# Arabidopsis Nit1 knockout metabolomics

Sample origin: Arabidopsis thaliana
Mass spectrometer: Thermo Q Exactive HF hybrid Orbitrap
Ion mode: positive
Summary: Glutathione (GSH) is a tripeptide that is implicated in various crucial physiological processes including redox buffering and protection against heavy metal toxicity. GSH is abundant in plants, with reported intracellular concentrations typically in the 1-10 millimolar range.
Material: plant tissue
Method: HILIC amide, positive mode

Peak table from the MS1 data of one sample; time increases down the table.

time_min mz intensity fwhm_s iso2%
8.79 291.0690 7.0e5 2 -
8.79 292.1693 6.2e5 2 -
8.79 307.0430 5.1e5 2 -
8.80 360.1504 2.4e6 7 -
8.80 74.0965 2.3e6 5 -
8.80 72.0808 2.3e6 1 -
8.81 79.0213 5.5e5 9 -
8.81 130.7163 5.2e5 5 -
8.82 248.2082 9.7e5 4 -
8.82 359.2284 8.0e5 4 -
8.82 189.1732 7.7e5 4 -
8.83 261.2513 3.7e6 4 -
8.83 97.0762 2.7e6 3 -
8.83 113.1074 5.3e5 7 -
8.83 60.0559 3.2e6 4 -
8.83 132.9826 1.8e6 3 -
8.83 129.3133 1.8e6 3 -
8.83 153.1113 1.5e6 4 -
8.83 115.0997 1.2e6 3 -
8.83 577.4689 7.5e5 2 -
8.84 66.0684 1.7e6 3 -
8.84 129.3149 1.2e6 4 -
8.85 131.1577 2.2e6 3 -
8.85 77.0389 5.5e5 4 -
8.85 131.1027 2.1e6 4 -
8.85 118.0651 2.0e6 5 -
8.86 131.5420 6.4e5 6 -
8.86 144.9823 5.7e5 15 -
8.86 130.7185 5.7e5 4 -
8.87 187.1443 2.4e6 3 -
8.88 92.0370 5.8e5 4 -
8.88 290.1350 5.2e5 3 -
8.88 88.0758 3.6e6 6 -
8.88 146.1653 3.2e6 14 -
8.90 172.0718 1.3e6 3 -
8.91 84.0445 1.6e6 2 -
8.91 365.1058 1.2e6 5 -
8.92 118.0653 1.8e6 3 -
8.92 367.1216 1.2e6 3 -
8.93 348.0708 2.4e6 4 -
8.93 84.0445 1.5e6 6 -
8.93 482.1081 1.2e6 3 -
8.93 301.1146 8.1e5 2 -
8.93 310.1135 5.5e5 3 -
8.93 504.0899 5.2e5 3 -
8.94 219.1705 2.4e6 3 -
8.95 170.0926 3.0e6 12 -
8.95 289.2238 9.6e5 2 -
8.95 214.0802 6.6e5 5 -
8.96 157.1337 6.7e5 4 -
8.96 193.1318 1.2e6 4 -
8.96 337.1244 7.9e5 4 -
8.96 260.1973 6.0e5 3 -
8.97 615.1754 3.5e6 3 11
8.97 77.0210 1.5e6 4 -
8.97 77.0225 9.3e5 4 -
8.97 179.0486 8.2e5 3 -
8.97 236.6476 5.9e5 3 -
8.98 258.1104 1.5e6 9 -
8.98 637.1574 1.0e6 4 -
8.99 114.1027 1.4e6 3 -
9.00 346.0474 3.1e6 5 10
9.00 102.0551 8.0e5 8 -
9.01 206.1521 2.6e6 5 -
9.01 118.0652 2.0e6 11 -
9.01 231.0981 7.2e5 4 -
9.02 188.1507 1.8e6 3 -
9.02 365.1058 1.1e6 3 -
9.02 360.1504 1.1e6 3 -
9.02 381.0796 5.1e5 3 -
9.02 325.0435 1.1e6 6 -
9.05 266.0750 4.8e6 3 -
9.05 282.0490 1.6e6 3 7
9.05 258.1452 5.5e5 5 -
9.05 61.0219 5.3e5 3 -
9.05 310.1135 5.3e5 4 -
9.06 156.1133 6.9e5 17 -
9.06 88.0758 3.8e6 6 -
9.07 369.2501 3.6e6 3 2
9.07 188.1395 1.3e6 3 -
9.07 233.6551 1.2e6 3 -
9.07 170.1177 7.3e5 18 -
9.08 296.1609 7.9e5 2 -
9.09 172.1208 2.4e6 3 -
9.09 214.0802 6.5e5 7 -
9.10 130.0864 1.4e6 3 -
9.10 116.0343 1.3e6 1 -
9.10 343.2344 1.3e6 3 -
9.11 88.0758 3.6e6 3 -
9.11 219.1454 2.3e6 3 -
9.11 203.1140 1.1e6 2 -
9.11 102.1279 9.6e5 74 -
9.11 208.1003 5.8e5 2 -
9.12 304.1506 3.0e6 4 -
9.12 261.0586 2.5e6 4 -
9.12 170.0577 2.2e6 3 -
9.12 133.0609 2.0e6 4 -
9.12 84.0445 1.8e6 4 -
9.12 277.0323 1.2e6 4 -
9.12 176.1031 8.2e5 4 -
9.12 173.1399 7.4e5 3 -
9.12 295.1139 7.3e5 4 -
9.12 177.0871 6.7e5 3 -
9.12 205.0823 6.3e5 3 -
9.12 263.0877 6.1e5 3 -
9.12 365.1059 1.3e6 3 -
9.12 91.0582 1.3e6 3 -
9.12 290.0638 7.7e5 3 -
9.12 136.0574 7.6e5 4 -
9.12 381.0797 6.7e5 3 -
9.12 119.0532 6.7e5 4 -
9.12 159.0457 6.3e5 3 -
9.13 252.1079 4.2e6 3 -
9.13 270.1007 3.5e6 3 -
9.13 274.0899 2.9e6 3 -
9.13 74.0237 2.7e6 4 -
9.14 156.0268 4.4e6 3 3
9.14 276.1192 1.9e6 3 -
9.14 106.0500 7.9e5 9 -
9.15 190.1574 3.2e6 3 -
9.15 84.0808 1.7e6 4 -
9.15 178.0087 1.1e6 4 -
9.15 186.0206 6.9e5 2 -
9.15 192.3795 6.5e5 2 -
9.15 344.1344 5.1e5 2 -
9.15 285.0697 5.1e5 4 -
9.15 316.0522 2.0e6 3 -
9.16 163.1330 2.5e6 82 -
9.16 331.1115 1.0e6 2 -
9.16 214.1019 8.6e5 47 -
9.16 77.0390 6.3e5 17 -
9.18 123.5943 1.8e6 3 -
9.18 274.1875 1.1e6 3 -
9.18 244.1658 1.1e6 3 -
9.18 205.1550 8.1e5 3 -
9.18 550.1984 4.7e6 3 5
9.18 189.1700 4.6e6 4 -
9.18 455.1165 4.0e6 3 8
9.18 219.1454 1.3e6 3 -
9.19 434.1872 3.6e6 3 4
9.19 73.0842 2.0e6 3 -
9.19 102.0551 1.8e6 7 -
9.19 417.1607 1.1e6 3 -
9.19 255.1076 8.3e5 3 -
9.19 462.2186 7.3e5 3 -
9.20 88.0758 3.5e6 4 -
9.20 118.0652 2.0e6 7 -
9.20 276.1194 1.8e6 3 -
9.20 622.2082 5.1e5 3 -
9.20 74.0967 1.8e6 3 -
9.21 256.0852 1.7e6 3 -
9.21 184.0279 7.7e5 3 -
9.22 189.1349 4.6e6 3 -
9.22 174.0763 2.6e6 3 -
9.22 116.0344 1.5e6 5 -
9.22 360.0705 1.2e6 4 51
9.22 310.1134 7.8e5 9 -
9.22 317.2186 6.9e5 3 -
9.22 331.1505 6.5e5 4 -
9.22 128.0707 5.8e5 4 -
9.23 275.2082 7.6e5 4 -
9.24 344.1950 1.8e6 3 -
9.25 497.1482 5.2e5 2 -
9.26 88.0758 3.3e6 1 -
9.26 275.1353 3.3e6 2 -
9.26 74.0965 2.1e6 5 -
9.27 206.0555 3.7e6 7 -
9.27 110.0714 3.2e6 1 -
9.27 131.1292 2.2e6 5 -
9.27 431.2618 1.1e6 2 -
9.27 257.1974 8.9e5 2 -
9.27 185.0707 6.9e5 5 -
9.27 98.9843 5.3e5 5 -
9.27 358.1854 2.1e6 3 -
9.27 222.0293 1.2e6 10 -
9.27 389.1216 9.1e5 9 -
9.27 144.1021 8.5e5 2 -
9.27 304.0324 7.1e5 7 -
9.27 124.9999 6.9e5 5 -
9.28 339.1432 6.9e5 4 -
9.28 157.0744 6.6e5 8 -
9.30 189.1707 6.0e5 3 -
9.30 103.0584 3.1e6 3 -
9.31 84.0445 1.2e6 9 -
9.31 178.0588 6.9e5 4 -
9.32 165.0737 1.4e6 5 -
9.32 327.1409 1.1e6 2 -
9.32 74.0601 1.0e6 9 -
9.33 74.0965 2.2e6 5 -
9.33 214.0802 5.6e5 4 -
9.35 156.0844 5.1e5 6 -
9.36 110.0714 4.6e6 4 -
9.36 343.1238 3.7e6 3 -
9.36 476.1614 2.8e6 2 -
9.36 181.0708 7.8e5 2 -
9.36 548.1720 2.0e6 3 -
9.36 381.0797 1.8e6 2 -
9.36 388.1816 1.4e6 3 -
9.36 707.2222 9.3e5 2 -
9.36 304.1507 5.7e5 3 -
